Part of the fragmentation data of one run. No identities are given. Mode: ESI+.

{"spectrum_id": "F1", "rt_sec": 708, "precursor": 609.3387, "x": [205.0485,223.9923,227.0462,249.0190,607.3297,607.4623,609.3423], "i": [5,5,5,5,8,5,100]}

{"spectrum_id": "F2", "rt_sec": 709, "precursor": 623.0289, "x": [267.9429,289.9472,291.9444,329.9571,331.9503,351.9599,413.9755,415.9787,455.9849,475.9963,477.9899,540.0087,558.0196,623.0346], "i": [8,8,11,7,13,18,16,8,20,38,27,100,28,71]}

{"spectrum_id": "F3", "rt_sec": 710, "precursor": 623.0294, "x": [291.9401,351.9627,353.9539,393.9713,415.9737,455.9868,476.0011,477.9917,478.9944,540.0074,541.0071,558.0125,621.4165,623.0341], "i": [12,24,13,30,11,12,22,48,12,94,15,30,21,100]}

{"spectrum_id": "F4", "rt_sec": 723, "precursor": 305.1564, "x": [212.2415,303.1363,303.1789,305.1547], "i": [12,4,14,100]}

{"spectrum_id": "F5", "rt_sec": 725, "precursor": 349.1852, "x": [204.1826,254.2440,293.1331,347.1709,349.1818], "i": [4,4,5,11,100]}

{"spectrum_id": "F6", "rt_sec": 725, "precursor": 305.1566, "x": [212.2373,220.0149,268.2966,303.1324,305.1569], "i": [4,1,2,3,100]}

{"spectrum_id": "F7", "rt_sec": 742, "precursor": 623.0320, "x": [289.9425,331.9527,351.9619,393.9716,413.9770,415.9720,455.9875,457.9839,475.9925,477.9891,540.0054,541.0082,558.0159,623.0319], "i": [7,9,8,20,11,14,17,5,21,35,97,13,33,100]}

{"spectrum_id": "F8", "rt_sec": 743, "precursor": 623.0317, "x": [289.9432,331.9526,351.9597,393.9704,413.9775,415.9719,455.9879,457.9822,475.9948,477.9895,540.0059,541.0062,558.0162,623.0323], "i": [7,12,9,20,14,11,18,7,21,40,97,11,32,100]}

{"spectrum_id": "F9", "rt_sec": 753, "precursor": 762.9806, "x": [226.8949,477.9828,540.0027,602.0186,622.0295,677.9592,678.9688,693.9605,695.9726,696.9715,711.9666,721.9463,739.9641,740.9652], "i": [10,10,26,62,11,66,19,10,100,25,12,42,67,18]}

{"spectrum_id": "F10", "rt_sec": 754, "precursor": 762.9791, "x": [455.9890,477.9975,540.0050,602.0223,603.0367,677.9598,695.9738,696.9825,705.9722,719.9630,721.9577,722.9512,739.9626,740.9625], "i": [14,15,36,54,12,100,75,13,16,13,61,13,71,12]}

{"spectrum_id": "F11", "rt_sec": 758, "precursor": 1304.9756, "x": [266.9058,279.9468,282.8877,324.9050,622.0276,683.9532,684.9583,685.9462,701.9596,702.9681,703.9603,705.9843,711.9534,1304.9742], "i": [5,4,4,4,10,7,5,12,100,8,39,6,4,17]}

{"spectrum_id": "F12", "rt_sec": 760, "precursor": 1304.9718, "x": [324.9066,622.0225,683.9489,685.9305,701.9610,702.9678,703.9600,704.9614,705.9768,711.9546,713.9622,721.9606,723.9885,1304.9764], "i": [4,10,13,5,100,18,51,5,11,12,3,5,5,19]}

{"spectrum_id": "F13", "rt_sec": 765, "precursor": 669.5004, "x": [210.9699,230.8931,284.9051,308.9421,532.7508,534.0596,539.9963,547.6866,585.1514,602.0173,622.0338,623.0425,638.9814,641.0073], "i": [6,9,6,5,5,5,19,10,6,24,100,7,9,10]}

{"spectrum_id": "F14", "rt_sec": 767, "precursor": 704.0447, "x": [145.0087,250.9385,378.4452,435.9947,457.7205,562.0206,602.0124,622.0266,644.0113,645.0156], "i": [5,11,6,5,6,7,10,18,100,15]}

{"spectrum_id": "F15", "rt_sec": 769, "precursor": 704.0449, "x": [582.0237,602.0257,622.0308,623.0185,644.0106,645.0057,681.9232], "i": [5,8,20,5,100,9,4]}

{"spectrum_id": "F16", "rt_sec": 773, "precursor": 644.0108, "x": [210.9235,455.9780,463.9248,501.9832,518.0058,540.0132,544.7358,562.0095,582.0189,602.0216,603.0202,622.0329,637.9800,644.0101], "i": [5,8,7,6,6,10,5,7,9,55,9,5,9,100]}

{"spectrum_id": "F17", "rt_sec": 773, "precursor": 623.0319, "x": [289.9435,331.9541,351.9610,393.9707,413.9760,415.9720,455.9871,457.9819,475.9937,477.9889,540.0059,541.0087,558.0160,623.0319], "i": [6,9,7,20,13,13,17,5,20,37,96,12,30,100]}

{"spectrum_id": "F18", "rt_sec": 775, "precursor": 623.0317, "x": [289.9422,331.9542,351.9600,353.9544,393.9706,413.9773,415.9718,455.9867,475.9937,477.9890,540.0062,541.0098,558.0161,623.0314], "i": [7,12,8,6,20,15,15,19,24,37,100,11,32,98]}

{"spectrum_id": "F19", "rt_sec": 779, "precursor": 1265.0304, "x": [140.0755,284.9239,622.0268,644.0096,645.0063,1034.8998], "i": [4,5,18,100,16,4]}

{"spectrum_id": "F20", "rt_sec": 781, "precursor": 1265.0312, "x": [622.0255,644.0124,645.0163,645.9988,965.6052], "i": [24,100,23,4,5]}

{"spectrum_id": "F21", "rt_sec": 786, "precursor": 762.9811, "x": [393.9713,540.0051,541.0154,602.0236,622.0299,677.9574,678.9731,693.9589,695.9717,696.9708,721.9512,722.9668,739.9605,741.0000], "i": [13,28,12,64,13,67,14,12,100,23,58,13,63,13]}

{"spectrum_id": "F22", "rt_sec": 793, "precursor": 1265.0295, "x": [622.0312,644.0128,645.0157,646.0093,883.8659,1023.8803], "i": [14,100,15,6,4,4]}

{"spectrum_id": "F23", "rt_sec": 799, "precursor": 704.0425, "x": [602.0240,644.0142,645.0107,687.9989], "i": [16,100,23,6]}

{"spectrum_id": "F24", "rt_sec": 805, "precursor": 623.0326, "x": [289.9436,331.9532,351.9603,393.9706,413.9771,415.9721,455.9867,457.9824,475.9927,477.9903,540.0062,541.0078,558.0162,623.0320], "i": [6,9,7,18,13,12,18,6,20,33,92,13,31,100]}

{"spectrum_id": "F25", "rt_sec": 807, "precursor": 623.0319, "x": [289.9442,331.9530,351.9604,393.9704,413.9772,415.9719,455.9876,457.9828,475.9935,477.9893,540.0063,541.0096,558.0178,623.0322], "i": [6,11,9,20,15,15,20,6,22,37,100,11,33,94]}

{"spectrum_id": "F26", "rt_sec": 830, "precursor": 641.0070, "x": [511.8642,602.0248,603.0505,641.0163], "i": [11,100,21,17]}

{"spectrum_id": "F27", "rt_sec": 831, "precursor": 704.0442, "x": [343.0102,437.7841,460.8499,582.0068,591.9782,602.0209,622.0294,644.0093,645.0212,685.9427], "i": [5,4,4,6,5,28,4,100,16,4]}

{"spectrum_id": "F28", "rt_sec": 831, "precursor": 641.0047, "x": [209.9757,392.9201,478.0037,595.9562,602.0226,603.0406,641.0029], "i": [11,11,11,11,100,15,36]}

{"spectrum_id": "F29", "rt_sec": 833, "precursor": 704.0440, "x": [165.0243,449.7611,602.0194,622.0161,623.0338,644.0105,645.0168,685.9742], "i": [6,5,21,6,9,100,17,11]}

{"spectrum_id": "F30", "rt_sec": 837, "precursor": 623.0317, "x": [289.9431,331.9537,351.9610,393.9697,413.9776,415.9720,455.9872,457.9844,475.9934,477.9890,540.0057,541.0081,558.0166,623.0321], "i": [6,9,8,19,12,11,16,5,21,36,92,11,30,100]}

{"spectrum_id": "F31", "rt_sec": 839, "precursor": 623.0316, "x": [289.9442,331.9534,351.9603,393.9706,413.9771,415.9720,455.9870,457.9847,475.9944,477.9895,540.0062,541.0085,558.0165,623.0325], "i": [6,10,8,22,15,13,18,6,24,39,99,12,32,100]}

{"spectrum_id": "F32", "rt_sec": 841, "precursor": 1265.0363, "x": [239.0940,473.2664,622.0183,644.0093,645.0117], "i": [4,3,10,100,19]}

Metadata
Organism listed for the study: Chordata
Instrument: maXis
Health: no disease reported
Material: feces (bile acid extract)
Method: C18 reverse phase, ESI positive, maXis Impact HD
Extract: methanol (100%)
Animal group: amphibian
Study: TEST Bile Acids
Tags: Bile Acids
